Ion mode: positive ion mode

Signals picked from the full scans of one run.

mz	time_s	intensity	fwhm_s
266.638	341	5.5e3	3
290.639	341	5.4e3	3
229.142	341	3.7e3	7
229.269	341	6.7e3	3
241.175	342	4.8e3	3
315.231	343	9.5e3	3
125.086	343	3.8e3	7
284.292	343	1.8e4	2
322.271	343	1.5e4	3
266.284	343	6.3e3	2
790.557	343	3.8e3	63
300.289	344	3.1e4	3
264.268	344	6.0e3	3
257.975	344	3.6e3	5
252.266	344	7.7e3	3
237.002	344	4.9e3	2
149.058	345	8.7e3	3
236.999	345	5.2e3	11
512.335	346	3.9e3	3
358.168	346	3.9e3	3
258.626	346	3.6e3	2
416.337	346	1.3e4	3
255.942	346	1.1e4	4
311.257	346	4.7e3	4
410.266	346	2.3e4	3
447.182	346	7.6e3	3
231.907	346	6.0e3	3
474.254	346	5.2e3	3
218.151	346	5.1e3	23
490.222	346	4.6e3	3
434.268	346	3.7e3	3
245.615	347	6.7e3	3
374.319	347	6.7e3	3
490.228	347	4.8e3	3
415.349	347	3.6e3	3
242.282	347	1.1e4	3
325.199	347	3.9e3	3
282.903	347	3.9e3	14
308.614	348	5.7e3	5
275.644	348	4.6e3	8
516.306	348	1.6e4	4
578.275	348	9.0e3	5
308.618	348	5.5e3	8
494.551	348	4.6e3	2
372.310	349	1.6e4	3
279.096	349	8.9e3	2
258.278	349	1.5e4	3
61.008	349	8.2e3	125
272.936	349	7.8e3	5
255.193	350	3.0e4	3
502.292	350	1.7e4	4
482.323	350	1.5e4	3
260.638	350	3.6e3	4
387.334	350	3.8e3	1
217.104	350	3.5e3	31
365.351	350	6.0e3	3
277.236	351	8.7e3	2
322.295	351	6.6e3	2
758.567	351	4.0e3	23
255.945	351	1.2e4	24
321.263	351	2.0e4	3
256.299	351	5.9e3	3
511.156	352	1.7e4	3
527.131	352	1.2e4	3
366.321	352	4.5e3	3
325.197	352	4.5e3	3
231.907	352	5.8e3	3
452.278	352	2.9e4	3
284.295	352	1.6e4	3
330.299	352	8.0e3	3
279.233	352	7.1e3	2
337.274	353	2.0e4	3
473.196	353	9.6e3	3
526.291	353	7.7e3	2
500.274	353	5.8e3	3
415.353	353	1.4e4	3
126.989	353	4.6e3	12
361.272	354	5.3e3	8
344.313	354	4.6e3	2
568.337	354	2.0e4	3
303.647	354	7.1e3	3
496.328	354	4.7e3	6
503.297	354	4.1e3	2
590.323	354	3.8e3	2
604.290	354	1.4e4	3
520.575	354	1.1e4	2
321.624	354	9.3e3	3
319.193	354	7.2e3	3
240.099	354	7.1e3	3
621.285	354	5.1e3	3
271.660	355	6.7e3	3
313.635	355	3.7e3	3
544.339	355	2.7e4	3
291.645	355	8.7e3	3
291.196	356	6.7e3	3
229.142	356	3.7e3	5
440.278	356	2.1e4	2
440.274	356	2.0e4	3
239.617	356	3.5e3	3
236.999	357	4.5e3	32
790.555	357	3.9e3	25
272.936	357	7.6e3	4
260.638	357	3.5e4	3
566.277	357	8.4e3	3
269.643	357	6.9e3	2
302.616	357	5.1e3	3
482.551	357	3.9e3	2
504.306	358	1.7e4	4
269.647	358	6.6e3	3
548.275	358	4.9e3	4
503.187	358	8.2e3	3
521.197	358	5.4e3	3
282.625	358	5.1e3	3
147.035	358	4.0e3	19
652.286	359	8.3e3	2
302.213	359	6.0e3	3
345.623	359	5.4e3	2
579.293	359	4.8e3	4
635.249	359	3.9e3	4
652.292	359	8.4e3	3
568.586	359	8.0e3	2
398.327	359	7.0e3	4
295.657	359	6.5e3	3
337.274	360	3.2e4	3
460.281	360	3.2e4	3
250.634	360	1.0e4	3
457.224	360	7.9e3	3
478.688	360	6.4e3	1
300.601	360	6.3e3	3
524.275	360	5.5e3	2
496.213	360	4.7e3	3
540.238	360	4.7e3	1
497.766	360	4.2e3	2
306.278	360	3.7e3	3
455.185	360	1.9e4	3
603.292	360	9.7e3	4
497.201	360	7.2e3	3
659.250	360	5.7e3	4
277.597	360	5.4e3	3
361.273	360	5.3e3	3
518.290	360	2.7e4	2
457.400	360	1.2e4	3
563.312	360	5.7e3	2
241.980	361	1.8e4	2
188.919	361	1.5e4	1
316.054	361	1.4e4	2
198.940	361	1.3e4	1
231.907	361	8.4e3	8
273.956	361	6.4e3	1
530.288	361	5.6e3	3
334.310	361	5.1e3	3
619.262	361	5.1e3	3
537.261	361	5.0e3	2
621.283	361	3.3e4	3
521.756	361	2.8e4	2
627.296	361	2.5e4	3
521.985	361	1.9e4	2
313.634	361	1.7e4	3
330.120	361	1.6e4	4
551.312	361	1.3e4	2
588.314	361	1.3e4	3
184.073	361	1.2e4	2
550.302	361	1.1e4	3
279.948	361	1.0e4	2
372.528	361	1.0e4	2
319.194	361	1.0e4	3
531.325	361	9.8e3	2
288.635	361	8.7e3	3
240.099	361	8.2e3	3
330.618	361	7.9e3	3
589.792	361	6.8e3	2
582.299	361	6.5e3	3
798.976	361	6.2e3	2
626.273	361	5.8e3	3
610.308	361	5.0e3	3
642.249	361	4.6e3	2
506.738	361	4.3e3	2
314.304	361	4.2e3	3
689.258	361	4.0e3	4
367.201	361	4.0e3	3
283.657	361	3.9e3	3
287.632	361	3.8e3	3
558.789	361	3.8e3	3
459.355	362	1.4e4	3
327.078	362	5.5e3	3
308.623	362	5.1e3	4
281.147	362	4.6e3	3
287.131	362	4.4e3	3
316.608	362	3.9e3	4
338.110	362	3.7e3	4
431.186	363	3.6e3	4
472.340	363	7.4e3	3
229.139	365	4.2e3	14
184.002	365	1.2e4	6
330.335	365	1.3e4	3
426.296	365	1.3e4	3
303.231	365	4.2e3	3
81.520	366	2.5e4	120
272.933	366	7.2e3	15
99.512	366	6.0e3	53
217.104	366	3.7e3	8
256.954	366	3.6e3	29
370.354	366	7.8e3	50
386.323	366	4.4e3	3
466.292	366	1.6e4	3
448.341	366	1.5e4	3
231.907	366	5.3e3	9
419.186	367	4.8e3	3
437.193	367	3.6e3	9
468.347	367	7.2e3	3
446.262	367	5.8e3	3
462.230	367	4.1e3	2
235.169	367	2.4e4	3
231.621	367	7.4e3	3
605.550	368	7.9e3	104
273.646	368	1.1e4	3
365.134	368	1.1e4	3
298.346	368	1.0e4	3
528.308	368	8.3e3	3
301.074	368	4.5e3	48
530.321	369	6.9e3	4
538.244	369	5.1e3	3
288.600	369	4.6e3	2
555.231	369	3.6e3	3
476.274	369	3.5e4	3
492.240	369	2.4e4	3
449.197	369	2.0e4	3
546.355	369	7.4e3	3
452.276	369	6.3e3	3
454.510	369	5.4e3	2
327.231	369	4.8e3	7
570.353	369	2.9e4	3
286.310	369	1.2e4	3
304.654	369	8.0e3	3
490.220	369	4.8e3	3
279.233	370	2.5e4	3
592.337	370	7.0e3	2
506.358	370	3.5e3	2
494.290	370	1.3e4	3
457.202	370	4.5e3	3
268.660	370	2.4e4	3
318.623	370	7.6e3	3
507.320	370	7.1e3	3
502.344	370	6.5e3	2
497.977	370	5.7e3	2
356.528	370	5.6e3	3
354.232	370	4.6e3	2
618.248	370	4.5e3	2
603.297	370	3.2e4	3
597.281	370	3.0e4	3
240.099	370	2.9e4	3
496.856	370	2.7e4	2
478.325	370	2.3e4	2
459.246	370	2.1e4	3
336.221	370	2.1e4	3
301.633	370	1.5e4	3
564.314	370	1.2e4	3
295.193	370	8.8e3	3
586.305	370	7.5e3	3
277.154	370	6.4e3	3
318.118	370	6.4e3	4
269.647	370	6.2e3	2
460.258	370	4.9e3	3
557.796	370	4.8e3	2
374.188	370	4.6e3	3
302.634	370	3.9e3	3
648.272	370	3.8e3	3
619.263	370	3.8e3	3
549.302	370	3.6e3	2
526.300	370	3.5e3	3
280.170	371	1.3e4	3
665.259	371	5.0e3	3
340.319	371	4.2e3	3
367.367	371	3.7e3	3
259.634	373	5.9e3	3
475.216	373	4.5e3	6
184.984	373	4.4e3	49
502.288	373	4.3e3	4
414.334	373	5.6e3	3
337.272	373	4.8e3	4
229.139	373	4.0e3	3
399.769	373	4.0e3	47
332.330	373	3.9e3	3
217.104	373	3.6e3	6
255.945	374	1.1e4	4
225.911	374	5.3e3	101
282.903	374	4.0e3	15
603.533	374	3.8e3	8
124.086	374	3.3e4	74
184.002	374	1.0e4	3
91.504	374	5.6e3	56
160.988	374	4.9e3	4
126.994	374	3.9e3	3
504.309	374	2.8e4	3
90.507	375	1.3e4	58
231.904	375	4.8e3	3
125.083	375	4.4e3	8
126.989	375	4.3e3	12
796.538	375	1.5e4	3
115.962	375	7.4e3	106
292.653	375	2.4e4	3
160.985	375	4.4e3	2
303.231	375	8.7e3	5
630.308	375	3.5e3	3
757.468	376	1.5e4	4
336.309	376	2.0e4	2
780.545	376	8.3e3	2
804.549	376	8.0e3	2
316.228	376	7.2e3	3
808.580	376	4.9e3	3
509.261	376	3.6e3	1
538.244	376	2.9e4	2
555.233	376	1.3e4	2
288.600	376	1.2e4	2
467.206	376	1.0e4	3
725.555	376	9.6e3	2
151.096	376	9.4e3	2
390.339	376	8.8e3	2
560.221	376	8.6e3	2
380.336	376	7.3e3	2
274.602	376	6.9e3	2
329.207	376	6.6e3	2
353.165	376	6.5e3	3
512.208	376	6.0e3	2
501.227	376	5.9e3	1
806.563	376	5.8e3	2
622.197	376	5.5e3	2
561.144	376	5.0e3	2
297.602	376	4.9e3	2
577.216	376	4.4e3	2
810.600	376	4.3e3	3
365.135	377	3.2e4	3
492.743	377	2.0e4	2
465.276	377	2.0e4	2
472.213	377	2.0e4	3
718.881	377	1.7e4	2
484.251	377	1.5e4	2
476.497	377	1.3e4	2
265.596	377	1.1e4	3
431.186	377	9.3e3	3
967.508	377	7.7e3	2
902.481	377	7.1e3	2
238.636	377	7.1e3	3
884.472	377	6.7e3	2
375.204	377	5.7e3	3
466.274	377	5.7e3	3
691.462	377	5.5e3	3
276.123	377	4.9e3	2
401.286	377	4.7e3	3
499.723	377	3.9e3	2
711.392	377	3.7e3	1
282.281	377	3.5e4	1
907.575	377	3.1e4	2
433.231	377	3.0e4	3
259.147	377	2.1e4	3
436.495	377	2.1e4	2
603.298	377	1.8e4	2
929.548	377	1.4e4	2
510.212	377	1.2e4	3
393.240	377	1.1e4	3
951.532	377	4.6e3	1
271.980	377	4.3e3	2
237.002	377	3.5e3	3
739.903	377	2.1e4	2
505.276	377	1.5e4	2
342.511	377	7.1e3	3
731.919	377	6.3e3	1
248.623	377	5.7e3	3
788.620	377	3.6e3	31
993.118	378	1.7e4	2
494.517	378	1.6e4	2
463.764	378	1.4e4	3
988.068	378	1.2e4	2
474.749	378	7.8e3	3
979.579	378	5.6e3	1
450.359	378	5.2e3	4
544.768	378	3.9e3	2
337.186	378	3.9e3	2
503.778	378	3.8e3	2
491.730	378	3.6e3	3
971.590	378	1.9e4	2
472.768	378	1.9e4	3
752.941	378	1.7e4	3
482.736	378	1.5e4	4
792.424	378	1.1e4	2
647.435	378	8.0e3	4
464.780	378	5.2e3	3
744.950	378	4.8e3	3
343.194	378	4.3e3	4
832.850	378	4.1e3	2
729.415	378	4.0e3	3
500.680	378	3.4e4	2
366.336	378	3.4e4	3
503.277	378	2.1e4	3
990.116	378	9.6e3	2
981.631	378	8.9e3	2
760.924	378	8.0e3	3
685.391	378	7.8e3	3
837.835	378	7.3e3	2
660.490	378	7.0e3	2
